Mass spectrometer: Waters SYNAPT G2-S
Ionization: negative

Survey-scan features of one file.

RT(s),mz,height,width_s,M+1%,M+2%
248,605.120,4.6e2,5,-,-
248,333.156,3.6e2,9,-,-
249,311.114,3.3e3,4,-,-
249,347.135,1.3e3,4,-,-
249,477.105,7.1e2,5,-,-
249,415.197,6.0e2,5,-,-
249,377.179,3.4e2,10,-,-
250,418.210,1.5e3,6,-,-
250,411.080,8.5e2,5,-,-
250,184.098,7.9e2,6,-,-
250,399.166,7.3e2,6,-,-
250,429.213,6.6e2,8,-,-
250,228.124,6.5e2,4,-,-
250,196.098,6.2e2,8,-,-
250,475.090,5.6e2,6,-,-
250,295.131,4.8e2,8,-,-
250,241.108,4.4e2,8,-,-
251,389.146,2.1e3,8,-,-
251,375.167,1.2e3,4,-,-
251,383.171,8.7e2,6,-,-
251,186.114,8.0e2,4,-,-
251,491.084,6.4e2,5,-,-
251,278.880,5.0e2,14,-,-
251,193.035,4.6e2,8,-,-
251,695.177,4.4e2,9,-,-
251,238.892,4.0e2,20,-,-
251,449.109,3.7e2,7,-,-
252,266.104,2.3e3,6,-,-
252,305.124,1.3e3,5,-,-
252,297.098,1.1e3,3,-,-
252,425.074,5.8e2,5,-,-
252,313.167,3.8e2,13,-,-
252,553.101,3.1e2,8,-,-
252,294.135,2.9e2,6,-,-
253,263.129,2.2e3,5,-,-
253,587.110,2.1e3,5,27,-
253,219.139,1.2e3,5,-,-
253,199.098,8.3e2,7,-,-
253,405.214,7.3e2,5,-,-
253,511.124,5.9e2,6,-,-
253,483.154,5.5e2,7,-,-
253,281.102,4.8e2,18,-,-
253,289.129,4.7e2,5,-,-
253,277.166,4.1e2,5,-,-
253,429.177,3.7e2,10,-,-
253,367.048,2.9e2,30,-,-
253,511.055,2.9e2,6,-,-
255,214.108,1.1e3,6,-,-
255,334.057,9.6e2,5,-,-
255,201.113,8.1e2,5,-,-
255,285.134,3.1e2,5,-,-
255,358.134,3.1e2,19,-,-
256,137.024,2.5e3,9,-,-
256,236.083,1.4e3,9,-,-
256,377.183,9.4e2,5,-,-
256,173.082,7.8e2,5,-,-
256,314.061,6.1e2,10,-,-
256,292.002,3.6e2,7,-,-
256,129.092,3.6e2,6,-,-
256,256.974,3.1e2,7,-,-
256,380.034,2.9e2,6,-,-
256,226.918,2.9e2,10,-,-
257,251.129,1.5e3,4,-,-
257,405.176,6.1e2,4,21,-
257,349.187,4.8e2,4,-,-
257,481.134,4.3e2,6,-,-
257,165.056,3.0e2,14,-,-
257,397.152,2.9e2,7,-,-
258,389.146,2.2e3,5,27,-
258,243.124,8.6e2,4,-,-
258,371.171,6.4e2,10,-,-
258,399.130,6.1e2,6,-,-
258,347.207,3.6e2,7,-,-
258,509.094,3.4e2,5,-,-
259,194.082,3.0e3,4,-,-
259,311.056,1.5e3,5,-,-
259,522.203,1.4e3,9,45,-
259,428.195,8.1e2,4,-,-
259,593.059,7.5e2,3,-,-
259,359.172,7.0e2,7,-,-
259,403.196,6.6e2,5,-,-
259,184.097,6.1e2,8,-,-
259,337.028,4.9e2,10,-,-
259,461.071,4.8e2,4,-,-
260,903.296,2.6e3,4,-,-
260,268.156,1.3e3,4,-,-
260,171.102,1.2e3,5,-,-
260,268.038,1.1e3,6,-,-
260,373.150,7.5e2,6,-,-
260,399.167,5.4e2,6,-,-
260,469.145,3.0e2,10,-,-
261,453.175,4.1e3,5,24,-
261,483.156,2.6e3,4,29,-
261,793.366,2.6e3,4,-,-
261,361.151,2.4e3,5,22,-
261,433.116,2.2e3,5,37,-
261,254.140,1.3e3,9,-,-
261,521.110,1.2e3,4,-,-
261,625.087,1.0e3,4,20,-
261,485.114,9.5e2,4,-,-
261,515.148,8.5e2,9,-,-
261,567.107,7.6e2,5,39,-
261,536.067,7.2e2,5,52,-
261,619.071,6.5e2,4,-,-
261,741.186,5.9e2,4,-,-
261,530.111,5.5e2,5,-,-
261,527.120,3.7e2,5,-,-
261,311.150,3.3e2,10,-,-
262,345.157,7.1e2,10,-,-
262,153.092,5.8e2,5,-,-
262,641.060,4.8e2,4,-,-
262,315.182,3.4e2,16,-,-
262,337.008,3.2e2,5,-,-
262,339.204,3.1e2,4,-,-
262,389.218,2.9e2,4,-,-
263,387.167,1.3e3,6,-,-
263,243.080,1.2e3,5,-,-
263,271.120,4.8e2,7,-,-
263,248.990,4.3e2,32,-,-
264,345.120,4.0e3,5,16,-
264,270.135,3.9e3,6,15,-
264,277.129,2.1e3,5,-,-
264,347.135,7.0e2,5,-,-
264,695.181,6.1e2,39,-,-
264,193.035,5.8e2,7,-,-
264,321.061,4.2e2,6,-,-
266,380.175,3.8e3,10,17,7
266,385.151,1.2e3,7,-,-
266,284.151,1.2e3,6,-,-
266,309.063,1.1e3,5,-,-
266,199.097,1.1e3,6,-,-
266,485.167,8.0e2,6,-,-
266,244.156,6.0e2,5,-,-
266,227.128,4.8e2,6,-,-
266,327.088,4.6e2,5,-,-
266,196.052,3.6e2,19,-,-
267,321.156,3.4e3,5,-,-
267,271.155,1.1e3,5,-,-
267,245.140,9.2e2,7,-,-
267,529.138,8.6e2,6,-,-
267,327.109,6.1e2,5,-,-
267,325.165,4.1e2,10,-,-
267,277.166,4.0e2,6,-,-
267,186.114,3.6e2,5,-,-
268,255.066,2.9e3,21,18,-
268,209.060,9.6e2,20,-,-
268,231.124,9.0e2,7,-,-
268,306.139,8.2e2,8,-,-
268,373.189,7.7e2,5,-,-
268,265.144,7.6e2,5,-,-
268,409.209,5.5e2,7,-,-
268,197.060,3.2e2,31,-,-
268,656.804,3.1e2,5,52,-
268,168.890,3.0e2,26,-,-
269,435.224,4.0e3,5,23,-
269,452.958,2.1e3,21,22,18
269,260.096,1.7e3,34,18,-
269,180.912,1.3e3,27,-,-
269,223.097,5.3e2,6,-,-
269,395.174,3.6e2,9,-,-
269,167.050,3.6e2,11,-,-
270,203.129,3.3e3,4,13,-
270,254.103,1.8e3,5,-,-
270,185.118,1.1e3,5,-,-
270,194.045,9.0e2,4,-,-
270,261.114,7.2e2,4,-,-
270,208.053,5.5e2,20,-,-
270,285.173,5.3e2,4,-,-
270,513.079,5.2e2,5,-,-
270,453.961,4.8e2,17,-,-
270,150.056,4.5e2,4,-,-
270,400.995,4.0e2,10,-,-
270,463.128,3.2e2,5,-,-
271,230.140,1.8e3,4,-,-
271,241.145,1.6e3,5,-,-
271,283.119,1.3e3,4,-,-
271,656.300,6.7e2,5,-,-
271,236.093,6.1e2,33,-,-
271,425.146,4.5e2,6,-,-
271,633.296,4.1e2,4,-,-
272,336.008,1.9e3,24,-,-
272,237.125,1.4e3,5,-,-
272,399.085,8.0e2,3,-,-
272,373.151,6.5e2,7,-,-
272,381.133,4.9e2,6,-,-
272,347.123,4.1e2,5,-,-
272,371.134,4.0e2,7,-,-
272,299.187,3.7e2,7,-,-
272,572.909,3.1e2,6,-,-
273,273.171,3.6e3,5,14,-
273,515.088,1.6e3,12,23,-
273,297.041,1.2e3,6,-,-
273,223.040,1.1e3,25,-,-
273,225.055,9.2e2,29,-,-
273,570.281,6.8e2,4,-,-
273,689.007,6.2e2,16,-,-
273,509.041,6.2e2,35,-,-
273,301.148,4.6e2,5,-,-
273,177.001,4.4e2,4,-,-
273,333.032,3.7e2,12,-,-
273,395.030,3.4e2,11,-,-
273,696.184,3.2e2,13,-,-
273,297.171,3.0e2,20,-,-
273,244.998,2.9e2,18,-,-
274,336.144,4.0e3,6,16,-
274,473.074,3.0e3,7,26,-
274,624.155,2.3e3,6,25,-
274,198.114,1.8e3,6,-,-
274,404.078,1.7e3,5,16,-
274,243.124,1.3e3,6,19,-
274,398.114,1.2e3,7,-,-
274,262.112,1.2e3,13,13,-
274,224.048,1.2e3,26,-,-
274,502.038,1.1e3,5,-,-
274,215.002,1.1e3,12,-,-
274,247.839,7.4e2,62,-,-
274,155.107,7.3e2,6,-,-
274,413.079,7.1e2,6,-,-
274,428.997,7.0e2,8,-,-
274,450.077,6.6e2,5,-,-
274,430.996,5.4e2,6,-,-
274,271.063,5.4e2,21,-,-
274,326.115,5.0e2,5,-,-
274,403.198,4.0e2,6,-,-
274,449.139,3.9e2,7,-,-
275,387.167,2.0e3,5,-,-
275,351.019,1.9e3,24,22,-
275,368.082,1.4e3,6,-,-
275,433.116,1.1e3,5,-,-
275,403.163,9.8e2,6,-,-
275,419.037,9.7e2,6,-,-
275,285.077,8.9e2,18,-,-
275,508.056,8.2e2,6,-,-
275,218.980,4.5e2,10,-,-
275,378.159,4.4e2,10,-,-
275,640.127,4.0e2,5,-,-
275,352.019,3.8e2,6,-,-
275,257.082,3.2e2,9,-,-
275,271.160,3.0e2,9,-,-
275,265.109,3.0e2,7,-,-
277,383.172,3.5e3,6,-,-
277,477.259,2.5e3,4,-,-
277,329.067,1.7e3,6,-,-
277,551.272,1.3e3,5,-,-
277,431.194,1.1e3,5,-,-
277,319.139,9.1e2,6,-,-
277,171.103,8.9e2,5,-,-
277,508.224,4.8e2,7,-,-
277,454.970,4.0e2,9,-,-
277,429.178,3.5e2,24,-,-
277,212.092,3.2e2,6,-,-
278,306.063,4.4e3,6,-,-
278,505.101,3.4e3,5,22,-
278,395.218,3.0e3,3,-,-
278,365.033,2.5e3,17,20,-
278,142.123,1.5e3,5,-,-
278,195.045,9.7e2,22,-,-
278,267.123,6.4e2,7,-,-
278,603.068,5.2e2,5,-,-
278,313.168,4.1e2,5,-,-
278,839.113,3.6e2,7,-,-
278,252.043,3.3e2,21,-,-
278,441.977,3.2e2,9,-,-
278,299.021,3.1e2,6,-,-
279,435.225,2.6e3,6,27,-
279,542.112,1.2e3,4,-,-
279,368.034,7.2e2,4,-,-
279,533.195,5.8e2,6,-,-
279,283.265,2.9e2,44,-,-
280,395.166,2.5e3,5,26,-
280,295.130,1.1e3,5,-,-
280,379.146,4.0e2,10,-,-
281,254.140,1.8e3,5,21,-
281,465.201,5.0e2,4,-,-
281,291.091,4.8e2,28,-,-
281,515.116,4.2e2,4,-,-
281,461.206,3.8e2,5,-,-
281,462.967,3.6e2,17,-,-
281,185.118,3.6e2,5,-,-
282,285.171,7.6e2,6,-,-
282,411.204,4.9e2,7,-,-
282,179.071,4.2e2,4,-,-
282,379.036,3.2e2,10,-,-
283,267.160,4.4e3,5,-,-
283,419.100,2.2e3,5,29,-
283,331.117,1.0e3,4,36,-
283,383.079,9.0e2,5,-,-
283,165.091,4.8e2,5,-,-
283,245.140,4.1e2,9,-,-
283,367.015,3.5e2,25,-,-
283,419.136,3.4e2,4,-,-
284,563.180,3.3e3,6,28,-
284,219.139,1.6e3,5,-,-
284,433.209,7.1e2,7,-,-
284,661.146,5.3e2,4,-,-
284,213.114,3.9e2,10,-,-
284,121.065,3.1e2,6,-,-
285,514.236,2.4e3,9,26,-
285,243.103,1.9e3,5,26,-
285,389.146,1.8e3,6,19,11
285,282.135,1.6e3,6,-,-
285,199.097,1.3e3,7,15,-
285,381.065,1.1e3,5,-,-
285,475.090,8.8e2,6,-,-
285,217.124,8.7e2,5,-,-
285,329.101,7.9e2,5,-,-
285,184.098,5.7e2,6,-,-
285,612.206,4.4e2,8,-,-
285,135.045,4.2e2,5,-,-
285,238.109,4.1e2,7,-,-
285,541.031,4.0e2,6,-,-
285,228.079,3.7e2,5,-,-
285,181.087,3.2e2,3,-,-
286,387.204,5.2e3,6,26,-
286,361.151,3.8e3,5,-,-
286,383.172,1.4e3,6,-,-
286,381.100,4.0e2,5,-,-
286,203.002,3.7e2,15,-,-
286,251.129,3.6e2,7,-,-
288,363.167,1.8e3,6,-,-
288,198.113,1.6e3,6,-,-
288,265.120,2.9e2,7,-,-
289,447.132,1.4e3,6,34,-
289,265.145,1.3e3,6,-,-
289,405.176,7.0e2,7,-,-
289,376.145,4.7e2,8,-,-
289,269.140,4.4e2,11,-,-
289,352.825,4.2e2,48,-,-
289,526.040,3.0e2,12,-,-
290,385.187,2.2e3,8,18,-
290,361.187,1.3e3,7,-,-
290,253.145,5.5e2,7,-,-
290,270.830,3.8e2,25,-,-
290,200.128,3.4e2,6,-,-
291,347.172,3.5e3,5,15,-
291,377.198,3.1e3,5,21,-
291,180.912,1.4e3,67,-,-
291,343.086,8.3e2,6,-,-
291,337.124,5.9e2,5,-,-
291,212.046,4.5e2,28,-,-
291,426.167,4.2e2,4,-,-
291,461.111,3.4e2,4,-,-
291,454.972,3.2e2,12,-,-
291,193.035,3.1e2,19,-,-
292,586.129,1.2e3,5,30,-
293,488.161,5.1e3,5,24,10
293,186.113,2.0e3,5,-,-
293,359.118,1.7e3,5,17,-
293,421.115,8.0e2,11,-,-
293,267.160,6.9e2,3,-,-
293,473.148,5.0e2,4,-,-
294,211.043,3.5e3,22,-,-
294,321.156,1.4e3,9,16,-
294,210.077,1.1e3,5,-,-
294,347.208,7.2e2,5,-,-
294,240.043,6.9e2,21,-,-
294,284.150,5.7e2,6,-,-
294,179.055,5.1e2,9,-,-
294,315.180,3.8e2,18,-,-
295,268.038,2.4e3,27,-,-
295,433.209,1.8e3,5,-,-
295,607.070,8.5e2,6,-,-
295,242.140,5.8e2,8,-,-
295,134.894,5.2e2,24,-,-
295,577.090,3.2e2,5,-,-
296,769.365,3.8e3,5,-,-
296,457.143,1.6e3,6,-,-
296,509.109,1.5e3,6,-,-
296,515.120,1.5e3,6,-,-
296,409.164,1.3e3,5,-,-
296,411.167,1.3e3,4,-,-
296,471.156,1.2e3,5,-,-
296,439.161,1.2e3,7,25,-
296,284.065,1.1e3,23,-,-
296,395.169,1.0e3,6,-,-
296,473.112,1.0e3,5,-,-
296,555.109,7.8e2,6,-,-
296,119.035,6.8e2,5,-,-
296,472.104,6.3e2,6,-,-
296,419.193,5.5e2,6,-,-
296,525.074,5.5e2,6,-,-
296,475.088,5.5e2,8,-,-
296,299.056,5.1e2,4,-,-
296,391.199,5.1e2,8,-,-
296,474.126,4.9e2,5,-,-
296,290.107,4.0e2,21,-,-
296,503.149,3.9e2,6,-,-
296,187.097,3.3e2,9,-,-
296,161.045,3.1e2,7,-,-
297,323.162,5.0e3,6,19,-
297,425.183,4.3e3,6,24,-
297,456.159,2.0e3,16,21,24
297,404.175,6.0e2,10,-,-
297,341.124,3.1e2,6,-,-
297,297.172,2.9e2,14,-,-
299,240.124,3.5e3,5,-,-
299,381.101,1.7e3,17,24,-
299,219.139,1.4e3,5,-,-
299,462.077,5.8e2,10,-,-
299,331.118,4.2e2,7,-,-
